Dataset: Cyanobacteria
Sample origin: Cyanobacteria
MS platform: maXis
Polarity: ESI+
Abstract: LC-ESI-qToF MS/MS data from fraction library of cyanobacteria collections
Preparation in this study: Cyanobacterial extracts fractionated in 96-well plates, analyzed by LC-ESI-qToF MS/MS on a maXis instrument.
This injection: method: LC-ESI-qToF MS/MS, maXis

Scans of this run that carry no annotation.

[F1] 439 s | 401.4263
399.2993  10000
399.2461  9199
399.3282  8968
209.0859  7358
274.1693  6784
203.1474  6552
159.1311  6321
192.9811  5863
232.0798  5516
149.1333  5289
212.1611  5289
363.2079  5289
105.0669  5058
180.1397  5058
272.2061  5058
284.2624  4942
289.2048  4942
397.6556  4600

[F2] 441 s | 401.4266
399.3171  10000
398.2946  6773
385.3067  6213
369.2313  4919
311.2944  4678
157.1071  4437
271.0256  4193
254.1370  3952
246.9786  3871
357.1324  3871
143.0850  3790
239.1742  3790
358.2199  3790
265.9626  3711
267.1906  3630
133.1053  3549
378.2200  3549
187.1497  3468

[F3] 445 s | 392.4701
221.1739  10000
374.2958  4758
375.3040  4232
250.1760  3793
178.1223  2806
222.1736  2346
278.2095  1491
370.1259  1381
167.0381  1337
173.1350  1316
236.1622  1272
290.2076  1272
304.2489  1228
149.0242  1206
191.1087  1206
194.0797  1206
153.0879  1184
172.9099  1184

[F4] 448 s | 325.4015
305.2538  10000
285.2939  6345
104.0337  6251
307.2678  5864
125.0680  5483
277.0072  5191
119.0889  5097
286.3083  5097
111.0774  4807
299.2078  4616
277.0966  4423
229.1315  4326
321.8640  4230
307.0990  4133
219.0650  4039
270.0903  4039
315.1954  4039
123.1176  3846

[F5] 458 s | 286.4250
284.3336  10000
137.1434  4015
261.2497  4015
226.1561  3932
223.0966  3688
114.0238  3606
229.7789  3524
185.9269  3441
203.7917  3359
209.1521  3279
187.1170  3197
146.1212  3032
190.0049  3032
260.1157  2868

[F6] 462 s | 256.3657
185.0810  10000
195.1315  8614
239.1460  8460
201.8644  7537
145.0789  7075
182.0671  6921
100.0737  6767
194.9977  6613
190.0812  6305
231.1467  5997
214.2086  5847
228.8926  5693
142.0703  5539
233.0563  5539

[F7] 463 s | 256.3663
195.1230  10000
119.0145  7999
121.0986  7227
187.0566  7077
201.0482  6920
223.1376  6920
112.0141  6769
100.0697  6612
129.9855  6612
151.9574  6612
188.1058  6612
213.9253  6612
116.1065  6462
203.9275  6462
254.1744  6305
207.0019  6151
115.9565  5690
128.1118  5690

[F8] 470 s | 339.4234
337.2654  10000
328.6659  3048
321.3060  2994
336.2624  2888
137.1245  2674
281.9220  2674
275.1152  2406
315.8797  2406
311.1134  2193
177.1266  2139
329.2505  2086
301.0806  1978
161.1299  1925

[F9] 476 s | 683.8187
353.2668  10000
354.2681  3059
212.0655  390
226.9662  371
516.7702  364
352.3082  358
137.0642  338
319.2094  338
328.9623  325
360.1770  325
159.9730  319
354.1608  306
514.9968  299
465.2179  293
446.9605  286
263.1698  280
351.2575  273
353.8015  273

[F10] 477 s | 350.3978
239.2382  10000
295.1877  6285
332.2834  5355
329.2370  3787
253.2117  3715
144.0768  3286
148.0032  3143
231.1441  3143
314.2755  3143
331.2144  3071
332.7551  3071
155.1010  2999
320.2803  2999
203.0964  2928
275.2774  2928
187.0245  2856
268.9921  2856
276.8741  2856

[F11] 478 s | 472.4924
412.2830  10000
415.2367  7711
330.1894  5939
430.2963  5418
448.2220  5418
194.0018  5314
356.8683  5314
411.2262  5211
327.9084  4896
353.2841  4793
113.9810  4689
289.1464  4586
291.0509  4586
329.2501  4586
415.3073  4586
191.9620  4375
383.2034  4375
470.2509  4271

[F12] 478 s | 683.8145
353.2648  10000
354.2695  4023
681.4493  1013
179.1445  608
337.2776  577
643.3460  577
101.0553  537
230.1282  537
426.2571  527
457.7326  517
255.1363  507
665.3368  507
187.1464  497
375.6848  486
216.9310  476
355.2740  466
111.0475  456
177.1237  446

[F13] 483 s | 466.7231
464.2757  10000
185.1109  9815
193.0721  9436
248.1304  8494
264.9218  8494
433.3774  8494
426.8373  8301
463.7672  8301
219.0642  7927
283.1717  7927
239.2078  7738
251.1009  7738
339.0851  7738
346.2374  7738
464.3552  7738
322.2413  7548
344.2559  7548
281.1810  7359

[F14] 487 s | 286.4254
258.1747  10000
116.1059  7199
135.0890  7199
181.1050  6535
268.3100  6535
251.1799  6135
152.9379  6001
253.2084  6001
270.2007  6001
157.1021  5866
284.3336  5866
284.2057  5736
263.1924  5601
245.1750  5467
113.0570  5332
227.0815  5332
269.3021  5202
222.8677  5067

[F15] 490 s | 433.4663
387.2504  10000
388.2528  2041
431.2631  743
226.9533  724
413.3406  649
278.2632  565
281.9260  536
389.2618  536
391.1207  536
158.9663  527
340.2151  489
385.3578  470
415.2494  470
369.3195  461
415.3146  452
389.1989  433
416.2947  414
425.0232  414

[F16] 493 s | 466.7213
158.9675  10000
226.0208  9658
447.3058  9658
228.9887  9141
293.2580  9141
325.2155  8967
167.1143  8792
139.1400  8625
338.2314  8625
422.2493  8625
264.9732  8450
382.3121  8450
431.8249  7758
413.2623  7416
283.1657  7242
463.7844  7242
113.0694  7071
440.3213  7071

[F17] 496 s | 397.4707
191.1039  10000
173.0961  8909
192.1123  3380
135.1144  2847
269.1877  2680
379.3005  2542
380.2904  2458
175.1098  2234
220.2231  1732
105.0709  1648
187.1033  1508
118.0746  1452
219.2233  1452
147.0823  1424
151.0784  1424
161.0959  1313
229.1217  1313
366.1484  1313

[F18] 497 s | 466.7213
145.0982  10000
173.0461  10000
463.7712  10000
464.3466  9653
464.8011  8981
355.2696  8812
460.0606  8638
140.0689  8469
400.2382  8469
177.0578  8300
464.2651  8300
464.3037  8300
169.0621  7962
352.1936  7962
465.1057  7962
359.3199  7793
451.3326  7454
208.0713  7285

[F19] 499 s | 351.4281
349.1798  10000
305.2012  1884
292.2140  1849
333.8669  1812
331.3027  1667
200.9671  1594
333.2745  1522
129.9856  1486
257.1976  1486
281.9060  1450
273.2084  1414
312.8432  1414
156.1709  1377
217.1136  1377
295.2728  1377
210.9892  1341
312.6602  1341
162.1345  1305

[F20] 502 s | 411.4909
191.1066  10000
173.0963  5059
393.3105  3869
394.3183  2637
175.1127  2092
174.0959  1835
192.1047  1533
95.0886  1290
267.1737  1204
395.3301  1204
187.1094  1146
255.1715  1075
205.1159  1003
409.2262  960
200.1184  917
171.0832  903
362.2870  903
145.1006  888

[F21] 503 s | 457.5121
437.3024  10000
419.2918  8750
420.2959  8251
335.2421  7253
107.0874  7001
226.9496  7001
377.6668  6625
265.1844  6378
297.1592  6378
434.2812  6126
208.9190  6003
151.0663  5627
141.0736  5499
182.9760  5499
161.0619  5375
390.2708  5252
266.2872  5000
441.3500  4753

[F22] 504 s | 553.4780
551.3473  10000
300.1954  5513
466.2396  4038
501.7675  3524
113.0591  3397
263.1729  3332
321.2066  3332
257.0474  3141
157.0671  3076
246.9973  3011
252.9425  3011
475.2183  3011
237.1538  2949
245.9915  2949
316.9985  2819
175.8765  2757
393.2716  2757
491.1283  2692

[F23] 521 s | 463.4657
451.3208  10000
442.2245  9170
443.4010  8836
444.9986  8668
221.1163  7336
439.2255  7336
258.0662  7002
242.2897  6834
461.2978  6499
203.0937  6336
143.0709  6168
211.0961  6001
373.2606  6001
226.9588  5833
333.1002  5833

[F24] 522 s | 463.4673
242.2855  10000
393.2037  6924
389.2077  6795
461.3416  6410
374.8778  6281
368.9535  5642
423.3564  5642
445.7094  5514
279.1408  5385
393.0955  5257
311.2132  5000
377.1579  5000
377.3357  5000
334.3077  4872
461.1643  4872
163.0101  4743
105.0652  4615
360.0309  4486

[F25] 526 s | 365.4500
363.1587  10000
159.1134  8618
363.2537  7448
363.2037  7340
363.2998  6067
66.9848  5531
181.1266  5428
227.1297  5212
363.1922  5212
157.0922  5108
341.1883  5108
183.1135  5000
151.8721  4896
295.9467  4680
298.2581  4680
322.0027  4680
362.6889  4575
158.1038  4469

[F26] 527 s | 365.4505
363.1719  10000
363.2995  5169
184.9084  4895
226.9544  4759
111.1158  4345
128.0740  3585
136.0831  3516
173.0098  3378
165.1250  3309
363.2462  3309
158.9710  3241
242.2769  3241
286.2588  3241
347.2385  3241
323.2679  3172
163.1445  3034
363.0756  3034
159.1120  2965

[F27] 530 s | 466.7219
283.1772  10000
463.7644  8923
363.3527  8003
430.3026  8003
402.0191  7845
464.2881  7693
275.0040  7231
431.3846  6926
448.1989  6926
449.2273  6926
463.7952  6768
427.2868  6464
314.6903  6311
459.2985  6311
394.8484  6153
465.1888  6153
279.2003  6001
289.0159  5849

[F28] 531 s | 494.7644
158.9656  10000
299.1557  7362
491.8303  7362
230.1261  7223
335.2425  7223
226.9499  7084
362.9126  6388
197.1216  6249
269.0837  6249
288.9058  6110
492.4261  6110
125.0634  5693
270.3156  5693
347.2570  5693
349.1765  5693
463.2717  5554
168.1454  5414
307.2938  5414

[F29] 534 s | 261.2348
220.1115  10000
259.2823  9228
218.9412  8308
132.9839  7689
189.1368  7535
259.2377  6922
226.0368  6769
80.0396  6462
261.2309  6156
208.8131  5999
245.1502  5999
118.9434  5383
259.1140  3691

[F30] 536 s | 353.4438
322.2746  10000
343.1874  9513
119.0694  9355
287.0508  9355
325.2173  8868
171.0008  8061
331.3062  8061
351.1799  8061
65.9015  7904
336.2383  7904
227.1192  7579
313.3040  7416
184.0763  7259
288.9349  7096
113.0785  6934
319.1604  6452
158.9621  6289
219.1769  6127

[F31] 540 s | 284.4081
171.1065  10000
111.1145  9493
130.1238  8985
221.2216  8642
158.1232  8478
234.1508  8134
254.1266  8134
145.1027  7459
243.9044  7459
141.1231  7287
240.8812  7287
168.9971  6952
178.8862  6952
221.1506  6952
246.8715  6780
267.0694  6272
198.1808  6101
215.1471  5933

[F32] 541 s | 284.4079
129.0594  10000
253.1731  8938
129.9946  8487
282.2125  8487
208.0797  8334
172.1676  7877
247.2377  7877
247.8168  7273
240.2483  6815
102.0901  6669
195.1759  6669
268.2936  6669
225.1662  6516
142.1154  6211
260.0670  5757
100.0757  5302

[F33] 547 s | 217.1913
123.0820  10000
215.1362  7814
141.0717  7451
145.0170  7272
215.0925  7272
217.1913  4363

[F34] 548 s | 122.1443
107.0703  10000
106.0666  4418
92.0473  3312
105.9480  2577
103.9519  2515
120.0811  2515
72.0995  2331

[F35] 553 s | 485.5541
483.2141  10000
160.0885  8486
482.8250  8333
121.1031  8028
455.3524  7424
182.1021  7118
442.2986  7118
420.8852  6966
233.1080  6819
216.9195  6667
312.8459  6514
336.9340  6514
226.9463  6361
220.1106  6059
415.1901  6059
129.0482  5906
250.1086  5757
355.9259  5757

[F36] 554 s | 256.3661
214.1506  10000
238.2506  10000
212.1318  8655
163.0602  8355
159.0882  8205
187.0460  7911
95.0820  7761
239.1475  7761
207.1825  7161
189.0842  6567
129.0505  5819
224.1555  5672
190.0978  5372

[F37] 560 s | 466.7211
425.3313  10000
464.3069  6498
141.1658  5249
242.2780  5083
265.9646  4915
275.2008  4832
429.2819  4415
455.7557  4166
243.2960  4080
463.7631  4080
465.0558  4080
261.1075  3666
291.1665  3580
385.3545  3580
461.9354  3580
464.2938  3580
214.2490  3332
388.1778  3332

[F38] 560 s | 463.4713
425.3425  10000
275.1678  4332
271.3231  4083
460.3545  3834
385.3449  3750
424.6897  3750
461.2472  3750
306.1289  3666
460.7431  3582
461.0464  3498
287.1539  3417
393.2076  3417
443.2413  3417
461.1739  3417
397.3294  3249
444.3386  3249
444.4266  3249
461.3177  3249

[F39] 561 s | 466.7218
464.7850  10000
464.2727  7615
464.3561  7388
464.2233  7275
425.3363  6363
463.2839  6136
465.1497  6026
379.1031  5343
382.1230  5000
427.2864  5000
270.3127  4887
265.9597  4773
299.1591  4773
200.1584  4660
283.1643  4660
242.2830  4547
329.8991  4547
195.9305  4434

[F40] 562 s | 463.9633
425.3364  10000
183.0597  7054
389.7290  6910
398.8750  6910
461.3079  6910
177.1164  6470
260.9284  6470
165.0943  6322
426.3738  6175
462.2235  6175
335.2194  5879
228.1804  5735
170.9979  5587
431.2850  5440
461.2145  5440
462.3219  5440
227.0218  5292
341.2729  5292

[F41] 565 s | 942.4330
603.1610  10000
605.1603  4487
601.1641  4263
604.1663  2441
606.1617  1858
602.1661  1700
378.9490  1403
278.8835  1335
361.9187  1329
376.9544  1196
630.1757  1014
280.8797  886
294.8773  801
379.9460  753
632.1715  741
292.8839  704
380.9460  692
197.9649  662

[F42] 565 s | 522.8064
290.9639  10000
520.6251  8550
341.3649  8224
475.0976  8224
520.3028  8224
497.3392  7740
483.0189  7578
369.6945  7257
459.2853  7094
313.2798  6936
455.2707  6774
518.4890  6774
354.3635  6453
325.2743  6127
465.3386  6127
467.2591  5969
442.3084  5807
197.9633  5644

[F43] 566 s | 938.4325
603.1622  10000
601.1633  4919
605.1598  4016
378.9475  2590
276.8884  2073
376.9522  2058
361.9228  1831
278.8841  1760
359.9234  1738
604.1578  1703
602.1621  1604
360.9293  986
628.1709  759
606.1577  738
631.1679  724
292.8815  710
280.8872  681
325.0554  674

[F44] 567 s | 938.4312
603.1599  10000
601.1627  8047
604.1630  3853
378.9449  2937
605.1588  2681
278.8836  2532
376.9462  2167
361.9209  2122
602.1642  1827
276.8863  1571
380.9507  1301
630.1732  961
377.9464  948
292.8760  910
294.8806  884
359.9202  878
606.1705  840
360.9237  782

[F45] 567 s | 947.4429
605.1606  10000
604.1612  4131
603.1630  3826
606.1615  3826
280.8821  3750
380.9447  3750
361.9225  2241
226.9546  1799
378.9416  1692
607.1710  1692
363.9191  1464
944.0443  1387
284.0008  1372
295.9057  1356
242.9669  1311
379.9513  1067
296.8798  1052
278.8849  991

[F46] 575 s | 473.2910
471.1053  10000
172.1142  1824
288.0373  906
116.0496  833
450.2094  724
266.9630  616
471.7710  616
200.9578  604
265.9592  604
129.9881  592
216.0534  592
184.8838  580
336.8579  580
232.1646  568
302.8696  544
441.3710  544
268.0303  531
459.2854  531

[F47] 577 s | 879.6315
471.1070  10000
473.1020  4141
472.1075  1765
474.1030  1288
172.1155  1206
475.1038  1100
471.1700  594
116.0496  506
200.9477  453
467.5416  441
294.9391  412
495.5798  341
642.2852  341
347.0461  318
465.1546  318
173.1147  306
229.1435  306
379.0920  306

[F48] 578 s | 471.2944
172.1142  10000
116.0530  9912
469.2898  8132
468.5340  7260
469.4026  3071
286.0289  3028
403.3103  2406
201.0717  2240
226.9711  2240
267.2692  2157
416.0598  2116
123.1197  2033
392.1921  2033
107.0506  1991
283.1738  1991
288.0317  1991
451.1354  1991
336.8038  1909

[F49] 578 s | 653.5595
552.2736  10000
466.2256  9417
553.2618  8032
226.9491  7885
503.2408  7809
566.2905  7302
243.0861  5548
536.2712  4673
575.2701  4673
465.2150  4599
508.2665  4452
598.3766  4161
549.2853  3943
595.2853  3869
493.2658  3725
509.2871  3504
576.2792  3504
291.1609  3431

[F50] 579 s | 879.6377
471.1042  10000
473.1030  6836
226.9458  3667
472.1068  2524
474.1030  1643
172.1144  1583
173.1178  1462
268.0230  1443
476.0960  1362
475.1017  1323
286.0415  1243
130.1586  1223
399.2490  1143
246.9103  1082
523.6124  1082
376.2422  1042
431.2813  1042
237.1788  1022

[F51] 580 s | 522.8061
270.3153  10000
177.1136  9325
320.8752  8512
214.1538  7971
521.2920  7971
259.1283  7703
520.5855  7430
491.8253  7029
485.7902  6756
183.1430  6622
507.4751  6622
272.1142  6354
313.0893  6215
364.7642  6081
509.3279  5814
252.8793  5675
225.0831  5541
521.0876  5407

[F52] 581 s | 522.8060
266.2515  10000
249.1157  9472
137.1294  8417
271.1206  8417
310.1111  8069
363.0373  7896
377.3808  7542
461.3123  7542
234.1211  7014
349.2876  7014
270.3186  6840
423.4820  6840
438.3166  6313
453.3262  6313
520.5836  6313
391.2502  6139
402.3112  6139
437.3050  4910

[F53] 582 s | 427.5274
173.0962  10000
409.3450  4947
191.1036  3714
175.1167  2836
174.0968  2023
213.1264  2000
158.0752  1693
411.3506  1671
425.2460  1561
410.3503  1539
201.1242  1495
189.1311  1385
133.0624  1297
209.0486  1297
227.1506  1297
226.9480  1275
215.1409  1209
158.0237  1165

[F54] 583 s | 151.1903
135.1032  10000
134.0946  3436
120.0784  3255
122.0964  1406
136.1063  1388
106.0632  1370
108.0698  978
103.0516  801
121.0809  801
133.0824  801
93.0656  765
126.0264  765
135.1330  730
95.0706  676
123.0710  658
88.9432  640
119.0691  640
105.0547  623

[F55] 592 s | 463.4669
339.1772  10000
399.2126  10000
132.9814  9481
382.2257  9312
229.8604  8793
234.1547  7586
219.0733  7411
275.1586  7411
415.1789  7411
446.1954  7411
184.8839  7242
203.0681  7067
393.2126  7067
461.3211  7067
256.9550  6898
344.2822  6723
327.9312  6554
336.9785  6554

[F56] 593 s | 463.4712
393.2163  10000
291.0790  8080
461.1673  7809
384.2103  6849
382.2200  6714
299.0523  6437
156.9850  6025
329.2440  6025
226.9408  5889
176.1116  5618
214.9933  5618
373.3451  5618
209.1090  4794
379.1417  4794
378.1873  4520

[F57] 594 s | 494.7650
492.5524  10000
158.9636  6982
477.3884  5146
491.5298  4263
226.9532  4192
189.1283  3751
270.3252  3602
437.2302  3602
279.1000  3530
487.4669  3530
271.3205  3310
492.6023  3310
209.0485  3235
492.2913  3235
213.1273  3162
492.1035  3162
424.1948  3089
319.3481  3014

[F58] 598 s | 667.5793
567.2969  10000
549.2829  9786
503.2325  8403
566.2867  7551
575.2650  6913
594.2778  6753
465.2280  5905
466.2300  5584
649.2919  5214
452.2156  4946
551.3039  4946
422.2439  4839
158.9730  4679
593.2647  4521
624.3089  4413
550.2809  4202
416.2455  3776
521.2966  3776

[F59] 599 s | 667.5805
566.2854  10000
549.2824  8612
550.2872  6326
503.2443  6217
649.2960  5917
575.2590  4750
567.2911  4382
407.2186  4275
593.2788  3950
422.2458  3907
594.2830  3477
465.2262  3432
492.2158  3173
576.2606  3130
476.2650  2959
522.2956  2700
650.3021  2612
421.2366  2375

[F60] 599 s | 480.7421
256.2701  10000
477.3116  10000
177.1160  8526
440.9357  7707
424.8211  7544
243.3086  7377
317.1044  7377
411.2307  7377
323.1882  6721
353.1911  6721
392.9120  6396
440.2883  6396
275.1118  6233
464.3120  6065
407.9530  5740
441.3268  5247

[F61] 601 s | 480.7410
453.7114  10000
226.9619  9142
296.8813  8797
127.1432  8622
257.3057  8277
295.1834  7932
444.7923  7932
199.1629  7243
478.3309  7243
478.7987  7068
256.2695  6899
441.2871  6899
256.3045  6726
288.2647  6726
312.3467  6206
478.2634  6206
228.2732  6034
477.0118  5345

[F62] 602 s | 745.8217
743.4972  10000
158.9582  7551
633.4092  5935
226.9526  4452
369.8973  3550
742.8546  3550
182.9010  3485
704.8358  3421
743.4290  3356
683.4180  3292
479.1568  3227
430.9051  3096
173.0622  3032
742.4798  2967
336.9171  2903
257.0765  2709
345.1432  2709
547.4142  2709

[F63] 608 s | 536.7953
495.3007  10000
496.3069  2932
226.9506  1149
497.3011  1121
534.3695  891
170.0624  848
476.9550  762
175.1464  704
381.3358  704
533.8821  704
534.4937  646
261.0728  632
401.9481  632
296.1347  618
301.0580  603
498.3019  603
265.9762  589
333.9429  589

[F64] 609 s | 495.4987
492.5460  10000
226.9500  6217
455.3200  4807
294.9453  3844
139.0820  3783
158.9632  3654
329.6957  3588
362.9301  3525
439.7597  3332
464.2621  3205
439.2299  3140
463.7949  3140
414.2798  3076
453.7800  3076
493.3149  3076
411.1554  3012
447.2178  3012
291.2626  2883

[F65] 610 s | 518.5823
473.3181  10000
361.1936  4480
475.3261  3091
243.9446  2744
417.2510  2366
306.1440  1862
447.2430  1766
270.1848  1735
305.1255  1735
215.0547  1641
516.4059  1577
226.9456  1420
256.9808  1420
213.0694  1388
411.1554  1388
274.2554  1356
472.4949  1324
339.1519  1294

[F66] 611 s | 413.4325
395.3665  10000
301.1406  4703
396.3742  4019
410.4745  3698
127.1233  3653
159.1169  3653
255.2159  3561
161.1292  3426
173.1294  3197
158.1064  2741
411.3456  2695
256.2159  2649
135.1169  2466
171.1151  2421
117.0845  2375
131.0840  2375
123.1240  2329
187.1471  2329

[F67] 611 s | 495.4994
226.9490  10000
492.5476  5365
453.3797  4926
158.9689  3707
493.3231  3464
362.9245  3413
454.3766  3171
464.2735  2634
455.1359  2585
294.9359  2390
493.4716  2292
409.1526  2195
493.2145  2195
455.3156  2147
463.7861  2097
492.2849  2097
305.1005  2048
342.1372  2048

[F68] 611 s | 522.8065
520.5894  10000
450.0031  9894
227.2047  9690
250.1345  6316
474.3185  5790
320.8573  5053
272.3147  4845
504.3233  4845
520.2519  4845
519.4816  4739
439.1673  4315
173.1590  4213
182.9978  4213
270.3182  4213
317.9038  4213
184.8867  4002
306.8963  3896
414.2999  3896

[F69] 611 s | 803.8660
413.2670  10000
414.2693  4053
226.9473  1719
362.9202  1305
302.1501  1204
413.1668  1029
369.2699  740
415.2754  703
566.8748  652
294.9550  627
388.8537  627
301.1401  602
498.8993  602
762.4827  602
801.5806  602
540.8331  590
431.0744  565
801.5232  565

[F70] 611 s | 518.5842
362.1966  10000
226.9499  9121
451.3801  7690
395.2474  7471
503.3159  6704
200.8797  6372
243.9361  6152
195.0070  5825
485.2917  5605
499.4400  5605
383.2206  5493
277.1525  5386
420.1929  5273
452.3909  4944
473.3246  4944
249.0704  4724
459.2895  4724
316.8502  4614

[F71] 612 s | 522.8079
520.5647  10000
520.2767  6071
452.3858  5089
453.3807  4376
521.2108  4284
268.3008  4195
301.0887  4195
416.7202  4106
229.2481  4018
303.2121  4018
130.1582  3927
327.2105  3839
520.3456  3839
152.0851  3750
177.0657  3750
300.9678  3750
388.8503  3750
495.2946  3659

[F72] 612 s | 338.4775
321.3140  10000
207.2083  5119
184.1651  4796
128.1052  4552
192.1857  4552
212.2014  4552
167.1841  4225
125.1343  4065
282.2829  4065
111.0812  3821
195.0288  3821
261.2461  3821
181.1517  3739
254.2403  3739
149.1331  3576
196.1808  3494
221.2280  3494
336.1817  3494

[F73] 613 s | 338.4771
321.3158  10000
303.3031  6750
322.3243  5073
111.1218  3795
128.1034  3284
247.2403  3028
156.1378  2918
212.1983  2737
279.2722  2737
191.1794  2555
184.1666  2262
323.3369  2152
135.1130  2080
199.1891  2080
240.2298  1860
107.0841  1824
265.0278  1824
283.3193  1824

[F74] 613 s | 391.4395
149.0197  10000
279.1576  4350
159.1147  3504
347.2551  3165
160.1208  3052
252.8814  2994
309.1854  2994
129.9830  2826
133.0978  2826
245.9187  2826
151.1503  2769
158.1105  2769
227.1825  2769
315.2992  2713
109.0976  2656
255.2122  2430
389.1223  2430
135.1162  2317
